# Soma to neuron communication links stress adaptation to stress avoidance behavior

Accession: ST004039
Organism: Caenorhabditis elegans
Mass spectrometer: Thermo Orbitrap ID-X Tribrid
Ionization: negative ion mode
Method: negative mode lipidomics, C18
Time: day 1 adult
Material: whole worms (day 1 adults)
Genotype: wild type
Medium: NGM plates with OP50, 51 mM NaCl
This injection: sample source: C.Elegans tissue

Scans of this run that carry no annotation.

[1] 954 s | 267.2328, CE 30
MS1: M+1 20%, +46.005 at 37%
<x>62.7947 267.2322</x>
<intensity>7 100</intensity>

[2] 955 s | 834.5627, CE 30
<x>168.0431 169.0463 241.2180 269.2487 283.2642 305.2484 306.2506 311.2968 464.3168 752.5576 757.6207 758.6275 759.6292 760.6303</x>
<intensity>33 7 5 45 49 51 4 6 6 11 7 16 81 100</intensity>

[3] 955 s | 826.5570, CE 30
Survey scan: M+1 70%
<x>117.8558 140.0121 267.2335 281.2486 282.2533 283.2643 295.2668 330.3215 744.5513</x>
<intensity>4 4 7 100 8 40 11 4 23</intensity>

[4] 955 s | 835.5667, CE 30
<x>168.0428 169.0467 241.2180 269.2483 270.2519 283.2644 284.2682 305.2482 306.2513 753.5655 758.6259 759.6274 760.6336 761.6168</x>
<intensity>20 14 10 79 38 87 59 81 50 30 23 33 73 100</intensity>

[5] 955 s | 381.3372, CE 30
<x>53.8115 68.9532 381.3330</x>
<intensity>21 16 100</intensity>

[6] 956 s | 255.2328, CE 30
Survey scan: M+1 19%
<x>87.0085 255.2325</x>
<intensity>1 100</intensity>

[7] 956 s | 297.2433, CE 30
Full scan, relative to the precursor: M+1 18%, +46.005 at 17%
<x>222.1157 297.2436</x>
<intensity>4 100</intensity>

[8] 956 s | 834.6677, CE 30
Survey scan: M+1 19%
<x>168.0429 169.0466 170.0479 269.2485 283.2644 305.2488 311.2977 752.5610 757.6318 758.6270 759.6292 760.6314 761.6262</x>
<intensity>21 5 4 21 22 25 3 3 8 11 34 100 6</intensity>

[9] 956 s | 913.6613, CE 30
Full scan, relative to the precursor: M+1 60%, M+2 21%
<x>141.0169 168.0444 757.6226 758.6244</x>
<intensity>100 3 34 5</intensity>

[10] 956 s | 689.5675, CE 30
<x>122.8491 241.2168 314.0029 628.5741 629.5798</x>
<intensity>17 100 15 15 49</intensity>

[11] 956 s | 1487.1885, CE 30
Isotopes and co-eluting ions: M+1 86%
<x>267.2328 268.2370 281.2485 281.2852 450.2987 464.3148 714.5447 715.5496 827.7817 1455.5311</x>
<intensity>100 7 80 6 6 6 61 10 4 4</intensity>

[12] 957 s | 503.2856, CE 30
<x>53.4473 59.0139 62.1862 82.7304 85.4116 92.1669 95.3705 113.0612 117.9524 138.6501 235.3043</x>
<intensity>36 100 33 37 39 39 34 78 33 36 36</intensity>

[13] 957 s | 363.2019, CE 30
<x>51.3072 55.9891 59.0139 67.3072 112.4349 133.7914 284.7521 289.6325</x>
<intensity>41 40 100 38 47 50 44 49</intensity>

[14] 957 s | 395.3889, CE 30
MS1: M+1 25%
<x>280.2374 305.2317 305.9824 330.2636 339.2830</x>
<intensity>87 78 77 100 84</intensity>

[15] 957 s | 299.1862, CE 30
<x>59.0138 87.0087 192.9934 299.1899</x>
<intensity>93 66 39 100</intensity>

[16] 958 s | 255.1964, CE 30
<x>255.1236 255.1623 255.1972 255.2325 255.2597</x>
<intensity>1 1 12 100 2</intensity>

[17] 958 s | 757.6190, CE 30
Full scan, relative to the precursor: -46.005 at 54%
<x>168.0430 757.6227</x>
<intensity>39 100</intensity>

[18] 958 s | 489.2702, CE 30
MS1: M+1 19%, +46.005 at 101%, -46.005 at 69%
<x>57.0346 59.0139 104.8954 453.8016</x>
<intensity>37 100 35 36</intensity>

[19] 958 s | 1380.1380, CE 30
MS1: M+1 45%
<x>169.2518 182.3940 305.2496 309.9583 1252.0344</x>
<intensity>40 37 100 40 44</intensity>

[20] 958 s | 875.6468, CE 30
<x>295.2655 296.2692 297.2735 558.1114 651.4633 800.6262 801.6173</x>
<intensity>100 88 69 26 25 33 49</intensity>

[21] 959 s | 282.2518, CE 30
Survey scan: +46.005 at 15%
<x>58.3263 70.8291 91.8001 111.2703 275.8732 282.2513</x>
<intensity>7 7 8 6 7 100</intensity>

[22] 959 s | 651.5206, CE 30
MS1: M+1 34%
<x>84.3398 131.6713 418.1641</x>
<intensity>90 83 100</intensity>

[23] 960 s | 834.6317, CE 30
<x>168.0432 169.0467 170.0480 269.2491 283.2646 305.2512 757.6199 758.6275 759.6325 760.6317 761.6307</x>
<intensity>22 4 5 8 7 9 12 13 32 100 5</intensity>

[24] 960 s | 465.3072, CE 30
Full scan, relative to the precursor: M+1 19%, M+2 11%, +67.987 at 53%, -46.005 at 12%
<x>59.0137 60.7449 79.2473 98.5187 405.2873</x>
<intensity>100 16 13 15 30</intensity>

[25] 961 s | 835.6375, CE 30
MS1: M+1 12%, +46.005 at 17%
<x>168.0434 283.2651 305.2474 306.2507 754.5701 758.6263 760.6313 761.6315</x>
<intensity>44 30 39 24 26 65 57 100</intensity>

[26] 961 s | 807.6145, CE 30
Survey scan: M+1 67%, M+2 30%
<x>168.0438 230.1355 333.7500 736.3321 757.6233 758.6249</x>
<intensity>16 6 6 7 100 11</intensity>

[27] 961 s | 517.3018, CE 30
<x>59.0139 99.0450 142.8280 173.1503 189.9648 195.8531 198.9936 299.8366 413.6868</x>
<intensity>100 53 42 46 48 45 47 50 46</intensity>

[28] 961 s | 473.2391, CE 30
<x>57.0346 59.0140 429.1610</x>
<intensity>30 100 25</intensity>

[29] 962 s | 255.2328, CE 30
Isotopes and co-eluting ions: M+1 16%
<x>87.0086 255.2325</x>
<intensity>1 100</intensity>

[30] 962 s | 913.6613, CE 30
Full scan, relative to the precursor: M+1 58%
<x>141.0168 167.1202 168.0437 216.1395 263.0298 757.6226 758.6220</x>
<intensity>100 3 4 3 3 31 4</intensity>

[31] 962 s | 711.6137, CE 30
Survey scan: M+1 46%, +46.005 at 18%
<x>86.1137 277.1083 316.4100 452.7336</x>
<intensity>89 87 100 92</intensity>

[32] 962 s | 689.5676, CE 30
<x>90.9765 129.0785 135.9307 241.2186 255.2314 336.3859 457.8424</x>
<intensity>29 28 28 100 60 28 31</intensity>

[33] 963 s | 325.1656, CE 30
<x>225.1502</x>
<intensity>100</intensity>

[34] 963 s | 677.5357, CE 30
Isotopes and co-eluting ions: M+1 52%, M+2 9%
<x>308.7710 380.4493 595.8871 649.2196</x>
<intensity>80 82 85 100</intensity>

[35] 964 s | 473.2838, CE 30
<x>59.0139 87.0089 275.9613 469.6625 473.2834</x>
<intensity>31 7 6 6 100</intensity>

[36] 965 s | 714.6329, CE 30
<x>255.2330 267.2330 268.2366 281.2486 446.3050 464.3147</x>
<intensity>3 100 7 4 4 8</intensity>

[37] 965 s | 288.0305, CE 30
<x>59.0138 185.9630 203.9727 227.9729 228.9818</x>
<intensity>100 4 9 14 4</intensity>

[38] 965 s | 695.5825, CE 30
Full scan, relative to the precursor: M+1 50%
<x>81.0608 95.9106 145.8121 314.1553 434.0762 653.5649 695.5784</x>
<intensity>20 22 19 21 20 100 68</intensity>

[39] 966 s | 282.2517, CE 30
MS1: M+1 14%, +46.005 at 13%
<x>183.8577 192.9210 197.0225 282.2517</x>
<intensity>6 7 7 100</intensity>

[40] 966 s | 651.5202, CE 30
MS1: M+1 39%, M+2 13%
<x>72.1060 84.9004 85.9795 118.9830 458.3649</x>
<intensity>96 100 87 87 98</intensity>

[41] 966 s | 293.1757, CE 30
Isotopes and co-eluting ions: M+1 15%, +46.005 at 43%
<x>193.1604 249.1850 273.9947 293.1735</x>
<intensity>100 58 26 62</intensity>

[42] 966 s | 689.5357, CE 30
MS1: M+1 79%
<x>90.1076 101.1150 149.9595 184.0642 190.8037 210.7865 241.2177 255.2328</x>
<intensity>33 31 32 32 32 40 100 50</intensity>

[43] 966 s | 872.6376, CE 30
<x>112.8975 235.2301 295.2637 517.9611 798.6047</x>
<intensity>17 14 100 16 25</intensity>

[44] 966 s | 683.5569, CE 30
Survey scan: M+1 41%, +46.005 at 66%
<x>75.0276 94.0130 97.8771 181.8341</x>
<intensity>100 85 98 85</intensity>

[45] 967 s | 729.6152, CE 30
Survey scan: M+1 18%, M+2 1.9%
<x>105.0764 164.0940 267.2336 281.2475 282.2515 412.1068</x>
<intensity>11 12 38 100 16 13</intensity>

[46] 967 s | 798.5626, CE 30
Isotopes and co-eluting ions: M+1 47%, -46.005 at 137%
<x>115.8736 256.0568 267.2343 268.2375 279.2329 281.2485 282.2538 295.2646 452.3114 716.5565</x>
<intensity>4 4 13 10 7 100 5 49 7 34</intensity>

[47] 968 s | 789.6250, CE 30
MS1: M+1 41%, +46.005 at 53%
<x>121.0293 123.0842 134.1693 168.0430 169.0469 170.0468 540.7042</x>
<intensity>100 6 6 88 14 9 6</intensity>

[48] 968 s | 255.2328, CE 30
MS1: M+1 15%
<x>87.0084 255.2326</x>
<intensity>1 100</intensity>

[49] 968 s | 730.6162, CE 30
<x>140.0127 146.9151 267.2344 281.2494 372.1692 425.6893 479.9517 659.0119</x>
<intensity>39 15 36 100 17 15 20 16</intensity>

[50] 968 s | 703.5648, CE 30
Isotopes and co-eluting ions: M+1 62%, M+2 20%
<x>114.9339 175.8424 447.8586</x>
<intensity>100 89 90</intensity>

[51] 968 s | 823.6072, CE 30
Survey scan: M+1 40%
<x>188.8907 281.2497 282.2516 294.2559 321.3011 331.9859 356.8049 741.5646 785.6301</x>
<intensity>28 100 38 32 28 28 31 55 82</intensity>

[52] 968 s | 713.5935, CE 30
<x>267.2330 446.3043 464.3148</x>
<intensity>100 4 9</intensity>

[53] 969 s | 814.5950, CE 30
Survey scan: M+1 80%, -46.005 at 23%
<x>172.1622 267.2341 281.2489 295.2647 309.2800 596.8658 713.8627 814.6039</x>
<intensity>7 13 47 36 100 7 7 37</intensity>

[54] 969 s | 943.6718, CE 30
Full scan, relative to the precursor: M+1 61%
<x>100.9337 141.0169 157.0503 158.9756 168.0432 267.2349 716.5667 787.3158 787.6299 846.8415</x>
<intensity>34 100 15 28 10 4 5 4 29 4</intensity>

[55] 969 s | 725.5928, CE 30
<x>99.9104 279.2330 545.9181</x>
<intensity>43 100 42</intensity>

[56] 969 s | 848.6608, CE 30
<x>101.0250 116.8477 168.0435 301.2178 315.8738 339.3264 774.6180 788.6373</x>
<intensity>20 18 49 58 18 56 44 100</intensity>

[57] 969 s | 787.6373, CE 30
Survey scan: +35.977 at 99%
<x>89.0244 101.0244 119.0352 168.0430 281.2483 606.5717 607.5734 787.6332</x>
<intensity>2 2 2 74 2 2 2 100</intensity>

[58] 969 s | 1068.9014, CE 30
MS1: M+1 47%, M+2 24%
<x>119.0348 124.1119 151.1212 272.7538 604.5684 622.5842 706.1228 784.6328</x>
<intensity>35 32 35 35 65 56 38 100</intensity>

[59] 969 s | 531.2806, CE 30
<x>59.0138 130.1378 365.2127 374.0811 470.6740</x>
<intensity>100 62 77 67 66</intensity>

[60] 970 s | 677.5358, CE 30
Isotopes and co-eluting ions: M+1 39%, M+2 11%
<x>101.9765 162.3166 166.6440 209.1455 238.3674 246.3276</x>
<intensity>88 100 91 82 96 90</intensity>

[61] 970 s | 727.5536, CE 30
<x>279.2320 280.2403 281.2490 373.8919 594.5693 667.6115</x>
<intensity>100 23 47 16 18 19</intensity>

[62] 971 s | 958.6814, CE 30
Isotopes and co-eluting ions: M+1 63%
<x>147.8585 173.0461 199.1119 282.2541</x>
<intensity>21 100 21 25</intensity>

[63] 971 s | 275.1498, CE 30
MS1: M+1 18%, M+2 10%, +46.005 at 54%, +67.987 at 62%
<x>52.9767 59.0139 60.9775 87.0093 153.1557 275.1521</x>
<intensity>34 86 34 56 32 100</intensity>

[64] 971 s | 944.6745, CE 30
<x>100.9338 141.0168 142.0199 158.9745 168.0424 279.1078 493.0565 526.9282 788.6337</x>
<intensity>52 100 8 40 10 8 7 9 35</intensity>

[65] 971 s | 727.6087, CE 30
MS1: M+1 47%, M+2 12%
<x>100.9337 140.0132 158.9758 267.2322 279.1932 279.2329 280.2351 281.2485 281.2850 282.2549 464.3193 465.3199 466.3309 667.6094</x>
<intensity>5 3 6 14 3 100 13 51 3 3 6 3 5 34</intensity>

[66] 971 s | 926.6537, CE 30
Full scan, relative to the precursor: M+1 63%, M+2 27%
<x>141.0170 237.1993 238.0856 283.2653 284.2694 380.3593 604.5679 622.5714 784.6286 806.6257</x>
<intensity>100 8 9 32 12 9 15 17 38 18</intensity>

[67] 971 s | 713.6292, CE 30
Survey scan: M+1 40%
<x>267.2330 446.3041 464.3148</x>
<intensity>100 3 8</intensity>

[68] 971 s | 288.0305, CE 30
<x>59.0138 185.9636 203.9730 227.9733 228.9810</x>
<intensity>100 5 13 16 5</intensity>

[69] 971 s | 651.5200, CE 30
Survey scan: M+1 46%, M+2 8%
<x>75.0620 85.0508 109.1725 132.9603 216.4172 251.6231</x>
<intensity>91 95 89 100 81 76</intensity>

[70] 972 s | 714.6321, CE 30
<x>267.2329 268.2364 446.3043 464.3145</x>
<intensity>100 7 4 8</intensity>

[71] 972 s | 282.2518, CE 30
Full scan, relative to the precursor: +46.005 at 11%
<x>54.0929 63.1096 81.3742 120.7729 150.0857 230.2861 263.4639 282.2520</x>
<intensity>8 7 7 8 7 7 7 100</intensity>

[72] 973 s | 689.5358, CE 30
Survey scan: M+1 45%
<x>90.9236 136.0977 189.3970 326.6119 356.6309 446.1996</x>
<intensity>96 98 95 86 80 100</intensity>

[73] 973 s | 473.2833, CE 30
<x>59.0139 87.0086 143.0722 473.2832</x>
<intensity>25 6 6 100</intensity>

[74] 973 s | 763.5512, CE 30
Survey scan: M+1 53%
<x>89.0823 121.0295 188.2851 198.4254 507.6085</x>
<intensity>4 100 4 4 4</intensity>

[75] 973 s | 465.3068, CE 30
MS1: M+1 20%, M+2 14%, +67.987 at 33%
<x>59.0138 165.1694 404.6794 405.2857</x>
<intensity>100 12 14 30</intensity>

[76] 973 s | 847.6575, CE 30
<x>168.0435 365.1775 421.1012 773.6128 787.6363</x>
<intensity>83 27 47 100 68</intensity>

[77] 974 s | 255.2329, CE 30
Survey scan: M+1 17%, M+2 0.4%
<x>87.0087 255.2326</x>
<intensity>1 100</intensity>

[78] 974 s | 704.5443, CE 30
<x>121.7627 145.7086 494.0598 606.4169</x>
<intensity>100 93 80 91</intensity>

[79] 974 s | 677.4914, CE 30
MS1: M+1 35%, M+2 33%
<x>77.8891 83.3473 101.0872 104.5983 133.7406 184.7652 200.2851 202.5336 322.4134 438.4865</x>
<intensity>84 76 83 72 87 83 88 74 90 100</intensity>

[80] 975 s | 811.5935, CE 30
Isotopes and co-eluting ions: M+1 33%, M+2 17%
<x>140.0113 164.9783 212.1519 729.5921 729.7584 730.5925 748.2687</x>
<intensity>25 3 3 100 5 10 3</intensity>

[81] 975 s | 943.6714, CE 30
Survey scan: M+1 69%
<x>139.4473 141.0168 142.3253 146.6760 190.0616 787.6360</x>
<intensity>12 100 10 12 14 34</intensity>

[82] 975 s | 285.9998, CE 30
<x>59.0139 125.0846 213.1110</x>
<intensity>100 25 22</intensity>

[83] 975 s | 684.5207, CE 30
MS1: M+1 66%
<x>91.2493 98.6490 100.9338 129.8132 337.6545 563.5446</x>
<intensity>92 92 100 89 95 98</intensity>

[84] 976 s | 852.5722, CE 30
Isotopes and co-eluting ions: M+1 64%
<x>137.9227 140.0117 217.7687 279.1930 279.2328 280.2370 295.2648 311.2955 424.3805 425.1425 508.3405 588.3814 648.1418 770.5695</x>
<intensity>3 3 3 3 100 4 14 33 3 2 6 2 2 22</intensity>

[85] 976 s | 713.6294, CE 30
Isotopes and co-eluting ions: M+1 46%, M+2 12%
<x>253.2181 255.2334 267.1956 267.2331 267.2704 268.2364 281.2485 317.2658 447.3040 464.3153 465.3262 466.3287</x>
<intensity>19 15 3 100 3 30 32 2 4 5 3 6</intensity>

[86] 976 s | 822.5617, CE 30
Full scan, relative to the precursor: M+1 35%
<x>140.0118 148.8508 168.0428 279.2329 280.2336 293.2490 375.2914 460.3187 478.3300 596.4333 740.5581 797.8063</x>
<intensity>3 2 4 100 4 9 2 4 8 3 24 3</intensity>

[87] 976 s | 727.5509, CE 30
<x>176.2095 269.2496 279.2318 281.2495 411.8956 552.5009 592.2828</x>
<intensity>21 59 100 42 18 22 20</intensity>

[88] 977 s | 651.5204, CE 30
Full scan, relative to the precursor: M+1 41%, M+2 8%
<x>103.0279 134.9318 220.1966 228.2768 312.6632 518.4364 557.1295</x>
<intensity>91 81 82 95 86 100 94</intensity>

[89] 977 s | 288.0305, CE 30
<x>59.0138 185.9637 203.9727 227.9734 228.9811</x>
<intensity>100 5 13 15 5</intensity>

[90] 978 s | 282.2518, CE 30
<x>52.8234 53.6082 111.4480 177.9553 282.2516</x>
<intensity>7 7 7 6 100</intensity>

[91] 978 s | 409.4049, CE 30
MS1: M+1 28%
<x>409.4051</x>
<intensity>100</intensity>
